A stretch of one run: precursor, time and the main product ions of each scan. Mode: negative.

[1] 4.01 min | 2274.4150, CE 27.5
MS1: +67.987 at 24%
171.2617:23 184.0728:23 273.8710:28 283.2639:52 296.1847:31 508.3419:100 542.5801:34 556.4539:37 753.6990:40 769.0688:40 812.0507:41 1690.7280:43 1698.1193:39

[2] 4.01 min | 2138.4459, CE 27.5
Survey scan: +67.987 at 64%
224.0696:3 283.2642:50 284.2671:6 508.3412:100 509.3434:11 568.3612:3

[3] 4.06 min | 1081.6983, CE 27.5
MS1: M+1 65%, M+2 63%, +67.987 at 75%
91.9717:23 91.9783:36 186.8881:11 283.2643:84 319.3984:11 368.8892:10 508.3404:100 629.0668:10 875.5920:11

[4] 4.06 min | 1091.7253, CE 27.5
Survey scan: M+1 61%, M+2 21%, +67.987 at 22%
224.0701:8 283.2644:88 508.3410:100

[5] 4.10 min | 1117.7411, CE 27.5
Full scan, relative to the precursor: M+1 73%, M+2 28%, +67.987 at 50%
91.9767:25 172.9284:23 173.8515:20 283.2635:69 309.2803:96 349.3894:23 391.2095:23 476.5723:28 508.3414:100 534.3565:82 699.6734:25 709.6767:26 809.0294:31

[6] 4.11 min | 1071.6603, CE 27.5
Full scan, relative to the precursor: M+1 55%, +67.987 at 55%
91.9729:14 91.9784:15 283.2650:73 436.1582:8 480.3088:100 486.8673:8 495.3234:8 769.3560:8 800.6624:8

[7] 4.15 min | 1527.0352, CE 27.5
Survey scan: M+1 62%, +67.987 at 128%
106.1118:27 106.7241:27 131.1626:24 148.6356:23 255.5748:31 283.2642:100 303.1683:29 480.3134:48 798.4564:30 832.5732:33 856.4041:31 871.6027:29

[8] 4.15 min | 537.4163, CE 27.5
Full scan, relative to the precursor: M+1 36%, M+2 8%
59.9299:4 75.9749:4 91.9736:6 215.0157:4 221.1565:5 235.0485:4 315.2545:100 476.2085:5 537.4174:45

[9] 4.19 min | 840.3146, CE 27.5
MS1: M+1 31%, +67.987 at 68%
91.9350:25 91.9721:34 91.9781:62 112.9870:100 138.9079:19 289.8031:23 350.0177:24

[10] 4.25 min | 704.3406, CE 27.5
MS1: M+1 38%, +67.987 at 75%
66.0772:27 91.9745:100 144.1886:34 452.1469:36

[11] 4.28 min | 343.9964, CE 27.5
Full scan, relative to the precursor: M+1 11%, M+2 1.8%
84.8650:8 91.9773:16 103.9214:20 104.9292:9 124.8612:8 158.9633:11 160.2017:8 178.1591:9 227.9852:21 245.9947:15 254.0098:11 256.0155:50 300.0054:100 343.9956:57

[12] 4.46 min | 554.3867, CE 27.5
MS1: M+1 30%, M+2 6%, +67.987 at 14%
50.0483:3 54.9310:4 91.9739:8 91.9790:5 202.0763:4 312.0027:4 494.3612:100 545.1996:4

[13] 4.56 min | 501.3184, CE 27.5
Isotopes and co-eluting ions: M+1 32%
60.9178:1 91.9726:2 91.9777:3 222.9132:2 415.2060:4 501.3140:100

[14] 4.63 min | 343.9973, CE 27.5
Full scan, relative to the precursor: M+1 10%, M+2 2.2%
91.9726:16 91.9776:23 103.9212:16 147.0905:9 158.9646:13 180.0258:12 197.8254:10 205.0413:12 256.0152:55 274.0263:13 300.0052:100 343.9954:68

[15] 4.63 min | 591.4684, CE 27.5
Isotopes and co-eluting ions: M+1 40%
62.0544:5 91.9743:17 128.0022:5 139.1413:5 140.1367:5 201.1148:17 247.9429:5 277.2173:11 295.2299:15 313.2382:36 591.4630:100

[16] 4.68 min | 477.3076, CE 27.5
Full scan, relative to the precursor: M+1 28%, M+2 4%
53.0336:2 53.0360:5 64.0194:2 91.9745:6 96.9611:18 229.7908:2 477.3043:100

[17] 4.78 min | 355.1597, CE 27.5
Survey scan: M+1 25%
91.9748:13 99.9268:24 115.9220:10 116.9298:55 344.0991:6 355.1583:100

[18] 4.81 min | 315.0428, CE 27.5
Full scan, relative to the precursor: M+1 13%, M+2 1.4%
65.0107:1 66.9885:2 91.9744:2 271.0510:13 273.7598:2 289.0608:3 315.0418:100

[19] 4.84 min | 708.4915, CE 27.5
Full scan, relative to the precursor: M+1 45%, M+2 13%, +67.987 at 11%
91.9753:14 166.1327:10 234.8449:10 708.4890:100

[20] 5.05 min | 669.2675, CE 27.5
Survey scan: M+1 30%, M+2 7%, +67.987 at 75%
91.9769:9 320.9395:3 465.3040:100 533.2878:3 627.1361:3

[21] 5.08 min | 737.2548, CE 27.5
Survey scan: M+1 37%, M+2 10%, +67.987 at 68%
91.9762:10 132.0393:3 225.8268:4 238.9606:3 248.2886:3 465.3045:100 470.5402:3 533.2917:20 595.7164:4 674.6549:4

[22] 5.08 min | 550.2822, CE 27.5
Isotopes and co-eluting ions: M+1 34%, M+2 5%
61.9881:4 91.9733:5 96.9610:10 465.3046:100 550.2818:20

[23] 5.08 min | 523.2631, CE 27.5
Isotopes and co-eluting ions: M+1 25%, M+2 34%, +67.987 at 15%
91.9763:7 96.9612:5 191.8045:3 239.1369:3 264.7972:3 465.3042:100 523.2657:17

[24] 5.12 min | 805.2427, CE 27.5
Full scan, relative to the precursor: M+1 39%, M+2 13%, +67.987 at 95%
64.9759:9 91.9741:45 184.2148:10 323.9275:12 465.3054:100 528.4301:12 533.2953:27 580.1631:13 779.5187:14

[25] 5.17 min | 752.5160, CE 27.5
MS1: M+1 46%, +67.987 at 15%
91.9770:23 99.0496:6 101.9809:7 117.9640:6 616.5604:9 631.9801:8 701.8174:7 752.5150:100

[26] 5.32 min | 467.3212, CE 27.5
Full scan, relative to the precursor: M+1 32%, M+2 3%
51.9263:5 91.9754:12 116.9644:5 145.0526:5 189.1159:5 467.3208:100

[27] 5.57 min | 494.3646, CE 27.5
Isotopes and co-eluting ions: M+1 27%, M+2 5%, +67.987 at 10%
91.9736:16 91.9785:9 140.0136:16 295.8815:8 456.4786:8 494.3614:100

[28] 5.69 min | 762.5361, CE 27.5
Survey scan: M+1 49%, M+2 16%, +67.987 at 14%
59.9390:3 60.0157:3 91.9751:12 132.9895:4 315.9768:4 656.4402:5 762.5351:100

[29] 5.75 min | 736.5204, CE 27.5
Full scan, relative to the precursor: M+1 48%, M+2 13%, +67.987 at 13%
81.8396:6 91.9743:1 736.5203:100

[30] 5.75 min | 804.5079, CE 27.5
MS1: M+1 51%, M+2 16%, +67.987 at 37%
91.9725:3 736.5200:100

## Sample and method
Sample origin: Mus musculus
Mass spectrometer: Thermo Q Exactive Orbitrap
Study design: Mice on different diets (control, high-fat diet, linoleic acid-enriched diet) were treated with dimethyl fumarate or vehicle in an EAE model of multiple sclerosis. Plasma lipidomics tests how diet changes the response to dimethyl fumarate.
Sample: treatment: vehicle; medium: control diet; material: blood plasma; chromatography: Reversed phase; Thermo Acclaim C30 (150 x 2.1mm,3um); sample source: Plasma
Title: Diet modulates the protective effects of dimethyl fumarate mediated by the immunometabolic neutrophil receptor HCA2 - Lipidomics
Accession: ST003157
